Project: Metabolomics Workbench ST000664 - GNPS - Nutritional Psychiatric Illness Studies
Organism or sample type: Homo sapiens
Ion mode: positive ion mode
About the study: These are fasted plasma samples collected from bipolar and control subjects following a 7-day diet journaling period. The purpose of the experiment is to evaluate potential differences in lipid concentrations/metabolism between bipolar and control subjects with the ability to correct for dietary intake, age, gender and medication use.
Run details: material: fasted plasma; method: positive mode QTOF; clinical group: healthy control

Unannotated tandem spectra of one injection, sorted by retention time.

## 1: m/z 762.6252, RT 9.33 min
{"mz_array": [680.6218, 762.6352, 465.3948, 601.5211, 463.3802, 702.6080, 519.4464, 491.4093, 184.0730, 573.4880, 545.4626, 343.2595, 575.5081, 547.4754],
 "intensity_array": [999, 843, 129, 62, 57, 56, 45, 44, 38, 36, 30, 22, 16, 13]}

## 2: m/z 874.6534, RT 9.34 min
{"mz_array": [680.6212, 874.6519, 217.0175, 601.5166, 577.4926],
 "intensity_array": [999, 877, 491, 14, 10]}

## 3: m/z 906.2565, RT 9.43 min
{"mz_array": [906.2599, 429.0888, 355.0704, 341.0201, 281.0519, 221.0836, 503.1052, 295.1032, 184.0730, 889.2321, 415.0368, 207.0337, 266.9994, 489.0544, 400.9856, 651.1483, 903.3443, 299.0641, 577.1323],
 "intensity_array": [999, 175, 119, 42, 33, 30, 17, 13, 12, 12, 11, 8, 6, 6, 6, 6, 5, 5, 5]}

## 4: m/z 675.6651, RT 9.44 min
{"mz_array": [640.6300, 360.3537, 675.6647, 658.6406],
 "intensity_array": [999, 171, 71, 23]}

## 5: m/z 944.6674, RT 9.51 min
{"mz_array": [569.3309, 359.3169, 944.6680, 483.3902, 341.3039, 553.2963, 471.2267, 927.6513, 909.6351, 625.4716, 597.4406, 267.2688, 909.7885, 909.8186, 927.5244, 389.1476, 571.3161, 843.6627, 427.2460, 884.5674, 927.8059, 485.2377, 627.5193, 625.4439, 487.2143, 859.5461, 403.1532, 597.4590, 891.7509, 882.6245, 804.5393, 780.5612, 661.5413, 927.6150, 569.3932, 59.0617],
 "intensity_array": [999, 506, 348, 239, 210, 171, 135, 111, 75, 69, 62, 53, 48, 42, 40, 38, 37, 31, 31, 29, 22, 21, 20, 19, 19, 18, 17, 17, 14, 14, 14, 13, 12, 12, 11, 11]}

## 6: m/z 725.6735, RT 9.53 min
{"mz_array": [59.0625, 707.7068, 666.4886, 542.4841, 690.6368, 690.6562, 666.5264, 666.4772, 100.1116, 707.6607, 480.4261, 440.4124],
 "intensity_array": [999, 239, 138, 137, 69, 64, 58, 55, 53, 47, 41, 40]}

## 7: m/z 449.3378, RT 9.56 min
{"mz_array": [59.0622, 449.3341, 195.0365, 196.0386, 197.0388, 195.0276, 116.9720],
 "intensity_array": [999, 691, 72, 43, 29, 29, 22]}

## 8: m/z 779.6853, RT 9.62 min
{"mz_array": [779.6789, 744.6223, 719.5859, 762.6319, 59.0628, 474.3353, 221.0496, 379.2879, 726.6121, 473.3274, 237.0465, 577.4951, 492.3402, 491.3388, 222.0445, 209.0062, 743.4496, 714.5986, 323.2224, 238.0393, 761.7462, 575.5107, 462.2934, 397.2944, 761.6370, 193.0156, 663.5602, 737.5905, 265.2729, 732.5841, 490.3257],
 "intensity_array": [999, 347, 96, 83, 80, 55, 46, 42, 29, 21, 19, 18, 17, 16, 15, 14, 14, 12, 12, 12, 11, 11, 11, 9, 8, 8, 7, 7, 6, 6, 6]}

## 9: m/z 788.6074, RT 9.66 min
{"mz_array": [788.6094, 703.6207, 184.0739, 726.6103, 549.4861, 489.3984, 577.5227, 185.0778, 603.5374, 491.4073, 706.6328, 601.5202, 515.4160, 770.6440, 521.4604, 771.6440, 107.9658, 330.2459, 543.4450, 730.5485, 517.4321, 551.4977, 575.5086, 547.4741, 786.0751],
 "intensity_array": [999, 503, 145, 32, 30, 18, 18, 17, 15, 15, 14, 12, 11, 10, 9, 9, 8, 8, 7, 6, 6, 6, 6, 5, 5]}

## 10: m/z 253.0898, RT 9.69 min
{"mz_array": [195.0368, 116.9682, 59.0629, 253.0917, 134.9787, 152.9901, 114.9522, 88.9386],
 "intensity_array": [999, 691, 428, 95, 59, 26, 21, 21]}

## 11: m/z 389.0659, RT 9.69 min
{"mz_array": [195.0362, 116.9684, 371.0547, 389.0654, 134.9780, 152.9894, 329.0030],
 "intensity_array": [999, 276, 198, 80, 36, 21, 11]}

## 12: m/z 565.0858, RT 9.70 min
{"mz_array": [371.0550, 195.0360, 329.0055, 565.0825, 310.9951, 353.0443, 268.9519, 116.9690, 295.0052, 161.0299, 369.8862, 370.9991],
 "intensity_array": [999, 247, 134, 97, 56, 33, 30, 28, 20, 16, 15, 14]}

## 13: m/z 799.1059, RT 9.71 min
{"mz_array": [411.0467, 217.0179, 605.0760, 799.0991, 393.0327, 587.0664, 795.6652, 795.6210, 393.0486],
 "intensity_array": [999, 580, 303, 183, 28, 22, 21, 13, 11]}

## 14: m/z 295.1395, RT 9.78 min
{"mz_array": [237.0839, 195.0367, 116.9680, 134.9770, 152.9910, 59.0634, 114.9525, 196.0433, 177.0252],
 "intensity_array": [999, 908, 499, 57, 26, 17, 14, 11, 11]}

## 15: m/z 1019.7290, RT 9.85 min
{"mz_array": [1019.7261, 195.0362, 116.9683, 874.6977, 873.6995, 152.9971, 1016.4260, 934.6096, 874.6664, 959.5750, 957.5256, 849.7010, 847.6387, 134.9822, 885.7058, 849.6634],
 "intensity_array": [999, 872, 45, 40, 23, 23, 21, 17, 16, 14, 14, 13, 13, 10, 10, 10]}

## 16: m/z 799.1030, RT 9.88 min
{"mz_array": [411.0478, 217.0178, 605.0760, 799.1071, 547.4733, 393.0384, 493.4266, 587.0584, 495.4462, 549.4858, 519.4365, 521.4595, 575.5032, 796.0887, 570.4717, 781.1041, 542.4263, 603.5284, 572.4959, 569.4612],
 "intensity_array": [999, 553, 312, 174, 53, 43, 35, 32, 29, 29, 25, 20, 19, 13, 12, 11, 10, 10, 10, 10]}

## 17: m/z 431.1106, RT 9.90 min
{"mz_array": [237.0833, 195.0361, 116.9683, 431.1133, 134.9807],
 "intensity_array": [999, 679, 150, 90, 37]}

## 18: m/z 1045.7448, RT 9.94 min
{"mz_array": [1045.7334, 195.0359, 116.9692, 899.7213, 823.6844, 900.7205, 851.7172, 850.6891, 873.6736, 862.7939, 797.6740],
 "intensity_array": [999, 849, 40, 27, 19, 17, 13, 12, 11, 11, 9]}

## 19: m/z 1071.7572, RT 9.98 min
{"mz_array": [1071.7488, 195.0360, 849.6896, 116.9675, 901.7202, 888.8173, 850.6953, 877.7141, 899.7344, 1011.6425, 1012.7970, 823.6656, 877.7479],
 "intensity_array": [999, 825, 52, 45, 17, 16, 15, 14, 13, 13, 10, 9, 9]}

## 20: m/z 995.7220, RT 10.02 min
{"mz_array": [195.0363, 995.7267, 650.5284, 900.7232, 875.7086, 849.6968, 648.5126, 116.9676, 647.5118, 978.7692, 900.6913, 850.6987, 649.5073, 759.5806, 978.7317, 801.6946, 674.5407, 649.5363, 845.7615, 134.9829, 849.6639, 901.7574, 674.5110, 852.7062, 926.6999, 184.0757],
 "intensity_array": [999, 938, 89, 77, 57, 51, 44, 42, 41, 33, 32, 31, 31, 27, 24, 23, 22, 20, 15, 14, 14, 14, 13, 13, 11, 10]}

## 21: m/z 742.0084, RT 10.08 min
{"mz_array": [742.0063, 706.6777, 577.8500, 659.9286, 440.4172, 342.3105, 341.3031, 439.4141, 576.8493, 524.4609],
 "intensity_array": [999, 324, 273, 104, 34, 25, 24, 22, 19, 5]}

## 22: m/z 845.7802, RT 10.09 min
{"mz_array": [548.4765, 550.4920, 600.5078, 828.7170, 574.4925, 547.4735, 572.4767, 549.4891, 546.4612, 599.5047, 573.4888, 571.4728, 602.5220, 576.5071, 545.4573, 810.7056, 575.5049, 261.2218, 604.5386, 601.5220, 552.5068, 524.4756, 843.0320, 313.2755, 243.2115, 551.5046, 578.5208, 523.4733, 262.2266, 311.2587, 603.5359, 285.2428, 339.2901, 263.2375, 522.4609, 314.2785],
 "intensity_array": [999, 867, 746, 713, 565, 562, 518, 477, 390, 296, 264, 235, 234, 217, 210, 129, 99, 89, 88, 85, 79, 67, 54, 48, 42, 42, 41, 40, 39, 35, 33, 33, 33, 32, 27, 27]}

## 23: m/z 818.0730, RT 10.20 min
{"mz_array": [518.5322, 800.7861, 184.0750, 520.5469, 252.2709, 759.5884, 547.4794, 800.8202, 521.4601, 760.5903, 538.5585, 601.5047, 600.6120, 579.5318, 519.4478, 760.5739, 186.0744, 185.0781],
 "intensity_array": [999, 447, 291, 257, 228, 141, 120, 116, 94, 85, 71, 50, 50, 49, 47, 28, 28, 27]}

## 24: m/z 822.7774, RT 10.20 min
{"mz_array": [549.4799, 548.4762, 577.5115, 523.4659, 524.4767, 525.4791, 576.5070, 522.4601, 551.4951, 550.4908, 547.4709, 579.5242, 521.4570, 578.5220, 575.5036, 605.5404, 805.7178, 604.5399, 820.0995, 787.7027, 263.2383, 264.2415, 520.4467, 553.5070],
 "intensity_array": [999, 820, 803, 718, 708, 662, 600, 530, 335, 305, 235, 219, 215, 168, 154, 116, 84, 76, 33, 27, 23, 18, 17, 17]}

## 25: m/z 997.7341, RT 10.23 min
{"mz_array": [195.0366, 937.7466, 877.7330, 116.9693, 631.4672, 650.5209, 953.7517, 938.7416, 980.7119, 980.8158, 143.1191, 980.6500, 652.5397, 851.6915, 851.7327, 649.5141, 429.3693, 938.7042, 142.1242, 184.0746, 655.4694, 575.5031, 599.5004, 955.7189, 152.9929, 143.0830],
 "intensity_array": [999, 96, 71, 51, 50, 45, 38, 35, 34, 22, 22, 21, 20, 19, 19, 17, 16, 16, 14, 14, 14, 14, 12, 12, 11, 10]}

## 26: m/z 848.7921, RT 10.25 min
{"mz_array": [551.4954, 575.4955, 550.4916, 549.4822, 603.5264, 577.5105, 574.4913, 548.4761, 576.5068, 602.5223, 831.7351, 547.4724, 573.4880, 553.5074, 552.5055, 601.5186, 813.7159, 605.5398, 579.5250, 578.5195, 604.5399, 846.0284, 263.2353, 264.2405, 313.2736, 314.2776, 265.2493, 339.2880, 262.2268],
 "intensity_array": [999, 958, 937, 905, 685, 680, 653, 593, 560, 473, 359, 199, 175, 149, 147, 131, 105, 74, 74, 67, 52, 42, 36, 31, 27, 26, 20, 16, 14]}

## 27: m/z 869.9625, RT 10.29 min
{"mz_array": [811.5909, 572.5705, 572.4675, 855.7584, 573.4996, 597.4772, 599.5297, 852.8329, 596.4890, 571.4769, 550.4912, 552.5051, 547.4609, 252.2685, 804.5349, 184.0708, 604.5440, 570.5427, 599.5044, 598.4778, 596.4683, 574.5022, 548.4884],
 "intensity_array": [999, 586, 479, 440, 420, 367, 307, 293, 245, 239, 206, 177, 176, 159, 142, 136, 123, 120, 92, 61, 61, 60, 59]}

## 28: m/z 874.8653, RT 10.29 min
{"mz_array": [577.5112, 576.5075, 601.5118, 857.7522, 600.5086, 575.5002, 574.4929, 579.5276, 578.5239, 603.5277, 602.5250, 599.5052, 573.4898, 839.7408, 871.9653, 263.2366, 261.2219, 264.2414, 262.2259, 339.2890, 313.2755, 314.2794, 340.2948, 605.5424, 856.7515, 338.2783, 604.5388, 245.2265, 337.2737, 265.2502, 246.2310, 243.2112, 244.2141, 239.2374, 319.2627, 163.1488],
 "intensity_array": [999, 971, 916, 839, 793, 725, 429, 358, 346, 337, 279, 265, 134, 117, 74, 62, 47, 42, 39, 34, 34, 30, 28, 28, 27, 25, 24, 22, 22, 20, 17, 17, 15, 14, 12, 12]}

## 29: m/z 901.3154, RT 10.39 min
{"mz_array": [901.3187, 579.5256, 578.5216, 601.5118, 603.5266, 602.5214, 883.7642, 600.5085, 596.8584, 577.5171, 627.5281, 597.8674, 604.5372, 884.7706, 612.8885, 626.5250, 605.5441, 580.5278, 599.5015, 613.8923, 576.5057, 628.5301, 340.2947, 865.7579, 339.2889, 288.2420, 287.2368, 313.2760, 606.5533, 269.2246, 203.1798, 314.2791, 625.5175, 595.8537, 270.2317, 575.5027],
 "intensity_array": [999, 752, 706, 638, 493, 469, 451, 395, 385, 272, 269, 235, 229, 192, 191, 187, 156, 146, 144, 98, 86, 74, 69, 64, 55, 51, 48, 42, 40, 40, 40, 39, 39, 35, 33, 32]}

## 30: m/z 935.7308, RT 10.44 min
{"mz_array": [853.7280, 935.7186, 604.5255, 576.4969, 578.5302, 860.7676, 918.7828, 677.5659, 603.5071, 601.5206, 932.7452],
 "intensity_array": [999, 288, 33, 28, 27, 26, 21, 17, 12, 12, 12]}

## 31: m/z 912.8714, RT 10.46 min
{"mz_array": [609.8661, 608.8603, 610.8718, 611.8784, 894.8613, 612.8832, 607.8528, 591.5341, 895.7745, 615.5339, 613.5192, 601.5177, 603.5333, 625.5175, 589.5213, 613.8901, 599.5026, 563.5027, 639.5374, 627.5425, 612.6090, 264.2678, 617.5472, 339.2911, 653.5504, 614.6251, 877.7626, 632.6337, 883.7763, 577.5188, 614.8921, 287.2408, 327.2895, 265.2534, 575.4973, 606.8481],
 "intensity_array": [999, 947, 862, 576, 507, 357, 282, 262, 238, 223, 208, 139, 138, 134, 128, 128, 115, 77, 65, 57, 54, 50, 50, 44, 39, 35, 33, 29, 25, 23, 21, 20, 18, 18, 18, 15]}

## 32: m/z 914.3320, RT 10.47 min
{"mz_array": [914.3265, 610.8741, 609.8671, 611.8797, 612.8859, 613.8915, 608.8599, 614.8968, 911.3902],
 "intensity_array": [999, 641, 581, 500, 298, 132, 67, 18, 15]}

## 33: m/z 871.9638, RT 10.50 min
{"mz_array": [574.5958, 563.5023, 537.4886, 577.5217, 572.5815, 854.8412, 574.5007, 576.5159, 551.4958, 600.5133, 598.5038, 549.4781, 571.4702, 591.5230, 573.4727, 589.5160, 597.4977, 576.6202, 252.2689, 599.4862, 600.6032, 813.6366, 854.8091, 184.0728, 313.2694, 587.4922, 575.4878, 573.4911, 551.5419, 813.7073, 337.2782, 603.5458, 601.5123, 601.5376, 598.4735, 575.5151],
 "intensity_array": [999, 642, 585, 443, 350, 285, 256, 211, 193, 179, 155, 148, 136, 123, 121, 115, 108, 106, 101, 93, 78, 72, 71, 69, 67, 61, 61, 61, 60, 54, 52, 47, 47, 47, 46, 46]}

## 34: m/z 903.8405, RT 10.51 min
{"mz_array": [604.5336, 603.5286, 605.5433, 602.5239, 606.5466, 886.7881, 601.5169, 868.7762, 600.5090, 59.0628, 629.5449, 630.5493, 579.5267, 578.5200, 577.5168, 628.5418, 580.5333, 340.2964, 607.5600, 608.5626, 900.8901, 265.2505, 885.7834, 339.2901, 266.2579, 264.2433, 263.2372, 341.2962, 599.5086, 576.5042],
 "intensity_array": [999, 974, 596, 594, 498, 361, 228, 53, 52, 46, 44, 43, 31, 30, 22, 22, 21, 19, 18, 18, 18, 18, 17, 17, 15, 15, 15, 14, 12, 11]}

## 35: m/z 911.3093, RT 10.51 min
{"mz_array": [911.3120, 608.8616, 607.8541, 606.8483, 609.8674, 610.8756, 611.8814, 612.8861, 613.8939, 605.8422, 908.3846, 604.5319],
 "intensity_array": [999, 226, 218, 205, 164, 134, 91, 54, 23, 18, 6, 5]}

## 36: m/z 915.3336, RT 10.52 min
{"mz_array": [915.3347, 611.8810, 610.8746, 612.8870, 613.8925, 609.8677, 614.8973, 59.0626, 608.8602, 912.3829],
 "intensity_array": [999, 617, 592, 411, 158, 70, 21, 17, 9, 7]}

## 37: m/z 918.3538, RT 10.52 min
{"mz_array": [613.8911, 918.3509, 612.8868, 614.8993, 611.8984, 915.4006, 615.8983],
 "intensity_array": [999, 780, 281, 277, 41, 27, 21]}

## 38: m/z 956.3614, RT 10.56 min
{"mz_array": [956.3581, 59.0622, 100.1127, 602.5237, 938.8720, 656.5535, 953.7474],
 "intensity_array": [999, 64, 12, 10, 8, 6, 6]}

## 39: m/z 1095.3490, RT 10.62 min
{"mz_array": [237.0825, 195.0339, 1095.3335, 855.7529, 999.7723, 1029.8566, 116.9721, 196.0358, 238.0754, 876.7757, 1029.8181, 184.0709],
 "intensity_array": [999, 459, 258, 117, 85, 43, 39, 38, 27, 26, 14, 12]}

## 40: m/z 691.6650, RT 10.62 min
{"mz_array": [370.3558, 369.3523, 161.1331, 147.1174, 674.5999, 243.2112, 135.1171, 175.1486, 287.2743, 259.2422, 244.2148, 233.2270, 215.1796, 189.1640, 257.2271, 149.1325, 203.1795, 162.1358, 288.2774, 369.1743, 273.2589, 260.2466, 247.2428, 229.1962, 148.1205, 258.2308, 219.2110, 234.2303, 217.1947, 274.2609, 176.1523, 179.1797, 216.1829],
 "intensity_array": [999, 869, 50, 42, 38, 34, 31, 28, 23, 22, 22, 21, 20, 20, 20, 20, 20, 19, 18, 17, 15, 15, 15, 14, 14, 14, 13, 13, 13, 11, 11, 11, 10]}
